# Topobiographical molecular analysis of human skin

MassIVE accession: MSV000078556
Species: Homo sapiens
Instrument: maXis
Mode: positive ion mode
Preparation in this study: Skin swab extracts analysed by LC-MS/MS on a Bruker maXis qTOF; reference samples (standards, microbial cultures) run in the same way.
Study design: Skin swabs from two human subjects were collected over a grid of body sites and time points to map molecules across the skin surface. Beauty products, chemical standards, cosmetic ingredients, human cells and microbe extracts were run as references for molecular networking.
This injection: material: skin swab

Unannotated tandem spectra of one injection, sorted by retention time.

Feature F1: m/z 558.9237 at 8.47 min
117.088 (59), 173.152 (55), 231.196 (37), 347.133 (34), 550.380 (100), 550.883 (66), 551.379 (46), 551.876 (34), 553.929 (53), 554.926 (37)

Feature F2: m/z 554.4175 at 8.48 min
173.153 (16), 214.156 (13), 243.176 (11), 542.393 (15), 542.894 (22), 543.394 (15), 550.904 (62), 551.406 (100), 551.908 (66), 552.409 (22)

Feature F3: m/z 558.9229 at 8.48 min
173.154 (49), 251.164 (41), 289.229 (32), 309.209 (28), 539.900 (30), 550.378 (100), 550.878 (31), 551.380 (43), 553.928 (74), 555.387 (46)

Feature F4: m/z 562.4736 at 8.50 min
117.094 (33), 173.153 (48), 550.377 (39), 551.383 (31), 553.927 (100), 554.433 (38), 558.891 (46), 559.389 (94), 559.882 (58), 560.861 (31)

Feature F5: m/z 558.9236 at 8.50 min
115.111 (23), 173.153 (39), 199.131 (33), 347.280 (32), 550.379 (100), 550.881 (82), 551.374 (40), 552.386 (26), 553.932 (33), 554.432 (42)

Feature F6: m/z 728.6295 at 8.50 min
131.072 (35), 133.085 (61), 221.136 (56), 282.285 (35), 337.104 (41), 338.104 (42), 339.102 (36), 353.216 (44), 657.866 (38), 711.563 (100)

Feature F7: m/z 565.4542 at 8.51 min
542.401 (28), 553.927 (38), 554.917 (36), 561.872 (49), 562.368 (28), 562.441 (97), 562.871 (22), 562.946 (100), 563.446 (42), 563.946 (21)

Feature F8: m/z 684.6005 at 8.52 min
133.090 (26), 173.153 (26), 195.148 (28), 215.152 (34), 269.268 (25), 341.345 (34), 424.364 (27), 553.371 (35), 667.537 (100), 668.534 (67)

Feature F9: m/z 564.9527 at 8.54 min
173.153 (12), 339.113 (8), 553.932 (28), 554.427 (18), 561.871 (25), 562.369 (11), 562.442 (100), 562.870 (17), 562.945 (60), 563.446 (28)

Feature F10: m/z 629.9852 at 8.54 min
157.119 (11), 288.712 (12), 365.138 (21), 552.984 (12), 563.388 (14), 618.960 (30), 619.463 (12), 627.475 (100), 627.973 (80), 628.476 (34)

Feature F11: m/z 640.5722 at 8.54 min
115.115 (17), 147.103 (17), 175.131 (22), 177.110 (20), 214.152 (18), 231.200 (25), 233.171 (31), 372.234 (20), 623.510 (100), 624.518 (53)

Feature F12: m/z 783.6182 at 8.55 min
115.112 (10), 117.092 (10), 173.153 (15), 174.157 (4), 233.171 (9), 269.726 (7), 780.595 (46), 781.096 (100), 781.594 (47), 782.099 (13)

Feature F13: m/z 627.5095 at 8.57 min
206.107 (57), 235.165 (61), 243.178 (57), 271.206 (64), 328.230 (61), 619.463 (73), 619.956 (86), 621.432 (61), 624.799 (100), 626.004 (73)

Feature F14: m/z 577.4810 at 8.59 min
117.091 (20), 173.153 (35), 233.169 (18), 298.739 (21), 568.933 (100), 569.435 (53), 570.440 (17), 571.412 (27), 571.914 (21), 574.421 (18)

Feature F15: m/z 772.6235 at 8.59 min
115.112 (26), 117.093 (39), 173.154 (100), 231.197 (30), 233.179 (29), 289.233 (56), 298.735 (27), 327.756 (53), 356.785 (26), 423.839 (29)

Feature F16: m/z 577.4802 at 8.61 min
115.112 (16), 117.090 (16), 173.154 (26), 231.195 (20), 269.719 (23), 298.738 (19), 568.935 (100), 569.438 (76), 571.412 (29), 571.912 (18)

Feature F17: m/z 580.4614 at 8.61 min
117.091 (22), 173.152 (20), 568.934 (32), 569.435 (43), 569.937 (21), 571.411 (22), 577.448 (76), 577.950 (100), 578.451 (61), 578.953 (21)

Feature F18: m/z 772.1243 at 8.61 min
115.111 (57), 117.089 (44), 173.154 (100), 231.196 (54), 289.239 (37), 298.738 (56), 301.220 (32), 327.757 (50), 328.254 (37), 394.806 (43)

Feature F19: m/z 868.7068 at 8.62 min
115.076 (49), 115.111 (57), 117.090 (51), 173.156 (100), 174.157 (36), 218.193 (30), 247.187 (31), 287.167 (32), 298.739 (32), 464.904 (30)

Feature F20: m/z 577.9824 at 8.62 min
115.112 (19), 173.153 (31), 231.195 (12), 269.720 (18), 298.741 (17), 568.933 (100), 569.436 (78), 569.937 (27), 571.412 (32), 571.913 (16)

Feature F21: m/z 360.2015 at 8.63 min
105.033 (25), 106.037 (7), 147.004 (5), 163.076 (100), 164.079 (13), 165.079 (5), 193.189 (5), 316.687 (6), 327.236 (6), 328.287 (6)

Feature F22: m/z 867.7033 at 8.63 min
115.113 (38), 117.090 (43), 173.154 (100), 174.151 (31), 231.198 (46), 232.187 (69), 358.279 (30), 369.261 (31), 756.608 (30), 864.694 (39)

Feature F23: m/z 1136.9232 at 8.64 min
115.110 (48), 117.090 (100), 159.136 (53), 173.153 (75), 231.193 (85), 232.196 (42), 289.240 (57), 523.378 (35), 725.335 (29), 1119.822 (54)

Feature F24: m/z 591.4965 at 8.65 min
115.111 (33), 337.099 (34), 579.892 (38), 582.954 (63), 583.449 (58), 583.951 (57), 587.909 (41), 588.409 (100), 588.914 (80), 589.883 (34)

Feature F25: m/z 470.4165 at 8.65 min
107.966 (74), 147.113 (70), 161.123 (81), 192.952 (89), 277.926 (74), 315.179 (67), 354.848 (74), 375.344 (59), 376.366 (74), 385.254 (100)

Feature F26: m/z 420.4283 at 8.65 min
119.088 (9), 133.085 (44), 151.096 (100), 167.181 (11), 251.945 (9), 293.082 (13), 337.099 (15), 338.096 (9), 403.380 (88), 404.378 (37)

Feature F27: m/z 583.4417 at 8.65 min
115.111 (11), 173.153 (15), 214.155 (12), 243.176 (12), 571.912 (22), 572.416 (12), 579.925 (82), 580.427 (100), 580.929 (76), 581.430 (23)

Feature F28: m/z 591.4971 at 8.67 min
117.091 (42), 173.152 (79), 579.903 (50), 582.951 (82), 583.453 (86), 583.954 (82), 587.915 (52), 588.416 (86), 588.911 (100), 589.412 (46)

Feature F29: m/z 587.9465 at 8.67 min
115.112 (59), 117.089 (30), 173.152 (52), 231.196 (37), 579.397 (100), 579.901 (70), 580.402 (54), 582.950 (42), 583.448 (46), 586.438 (40)

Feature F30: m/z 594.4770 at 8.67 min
115.112 (7), 231.194 (6), 568.935 (5), 569.434 (5), 583.446 (15), 590.898 (7), 591.391 (9), 591.467 (49), 591.964 (100), 592.463 (47)
